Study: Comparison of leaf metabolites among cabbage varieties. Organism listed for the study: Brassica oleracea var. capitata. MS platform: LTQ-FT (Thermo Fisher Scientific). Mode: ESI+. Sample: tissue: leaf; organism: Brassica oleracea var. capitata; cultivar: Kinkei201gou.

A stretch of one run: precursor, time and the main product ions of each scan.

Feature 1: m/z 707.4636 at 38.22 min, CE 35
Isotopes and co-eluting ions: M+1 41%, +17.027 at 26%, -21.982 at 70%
[595.457 [1000]; 613.561 [51]; 609.388 [29]; 577.654 [27]; 521.531 [26]; 689.445 [21]; 539.460 [20]]

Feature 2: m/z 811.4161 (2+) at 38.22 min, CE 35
[736.576 [1000]; 680.439 [302]; 788.086 [199]; 679.767 [199]; 1164.542 [173]; 737.504 [158]; 1165.512 [102]; 666.564 [82]; 723.086 [70]; 1065.424 [68]; 801.743 [65]; 722.419 [61]; 665.860 [59]; 1222.530 [56]; 1221.551 [49]; 727.952 [44]; 794.159 [42]; 1066.501 [41]; 789.099 [39]; 793.248 [37]; 994.395 [35]; 1166.564 [29]; 308.159 [23]]

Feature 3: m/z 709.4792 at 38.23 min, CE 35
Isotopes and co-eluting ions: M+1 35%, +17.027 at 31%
[597.511 [1000]; 596.851 [260]; 691.417 [41]; 611.455 [40]; 579.533 [33]]

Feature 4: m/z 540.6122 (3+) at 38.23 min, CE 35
[413.227 [1000]; 522.338 [811]; 476.482 [666]; 280.998 [625]; 198.426 [578]; 523.691 [476]; 398.394 [464]; 271.379 [379]; 481.307 [337]; 275.428 [327]; 327.048 [319]; 411.296 [264]; 258.331 [263]; 317.418 [237]; 508.877 [220]; 427.082 [179]; 171.241 [158]; 393.037 [146]; 505.251 [125]; 482.229 [74]]

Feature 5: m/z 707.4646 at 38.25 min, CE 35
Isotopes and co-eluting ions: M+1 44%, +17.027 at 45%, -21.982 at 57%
[595.506 [1000]; 613.595 [66]; 689.253 [54]; 559.426 [30]; 539.430 [28]; 609.331 [27]; 521.339 [25]; 577.491 [24]]

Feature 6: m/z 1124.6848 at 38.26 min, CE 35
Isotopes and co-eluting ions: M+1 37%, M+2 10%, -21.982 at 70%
[1066.653 [1000]; 1065.667 [665]; 1106.661 [248]; 1105.718 [154]; 995.656 [67]; 994.576 [58]; 1096.708 [42]; 1038.627 [37]; 1095.676 [37]; 1037.708 [30]; 1067.596 [22]]

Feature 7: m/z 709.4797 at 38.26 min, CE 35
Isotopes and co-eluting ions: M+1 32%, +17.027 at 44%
[597.457 [1000]; 596.367 [100]; 691.402 [52]; 317.257 [26]; 523.317 [25]; 611.461 [25]; 579.480 [21]]

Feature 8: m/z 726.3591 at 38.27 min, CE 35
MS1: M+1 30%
[613.633 [1000]; 627.443 [866]; 707.899 [356]; 628.409 [261]; 355.032 [203]; 353.111 [201]; 348.733 [193]; 708.601 [189]; 682.232 [188]; 703.430 [181]; 470.516 [160]; 487.906 [155]; 609.134 [141]; 514.462 [129]; 680.442 [126]; 329.351 [125]; 486.224 [119]; 333.380 [118]; 623.721 [112]; 373.048 [101]; 408.383 [98]; 685.137 [97]; 596.438 [95]; 694.416 [89]; 645.307 [86]; 507.675 [84]; 446.327 [76]; 315.394 [76]]

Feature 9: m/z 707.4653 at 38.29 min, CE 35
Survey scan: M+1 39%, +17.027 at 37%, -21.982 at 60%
[595.532 [1000]; 577.310 [47]; 539.596 [40]; 613.277 [39]; 689.306 [38]; 609.421 [36]; 521.475 [35]; 675.468 [31]; 613.898 [24]]

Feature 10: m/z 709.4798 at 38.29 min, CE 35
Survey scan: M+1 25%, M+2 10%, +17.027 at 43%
[597.398 [1000]; 595.565 [42]; 691.350 [29]; 611.492 [27]; 523.478 [21]]

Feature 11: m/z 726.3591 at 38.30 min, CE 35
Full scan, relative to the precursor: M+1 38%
[627.361 [1000]; 613.674 [756]; 469.427 [450]; 614.598 [447]; 610.357 [441]; 707.973 [372]; 685.575 [275]; 380.248 [255]; 645.725 [249]; 255.998 [240]; 596.375 [235]; 709.621 [223]; 333.259 [216]; 557.526 [206]; 507.456 [182]; 584.270 [177]; 375.331 [177]; 492.716 [175]; 444.925 [169]; 636.564 [164]; 399.927 [159]; 429.513 [152]; 297.323 [132]; 317.386 [125]; 708.693 [113]; 529.445 [98]; 553.457 [97]; 623.313 [93]]

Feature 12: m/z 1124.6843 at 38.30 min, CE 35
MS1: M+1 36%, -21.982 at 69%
[1066.650 [1000]; 1065.709 [642]; 1106.632 [260]; 1105.631 [137]; 995.649 [77]; 994.616 [56]; 1038.617 [40]; 1096.768 [39]; 1037.616 [23]; 864.513 [22]; 899.555 [20]; 863.406 [20]]
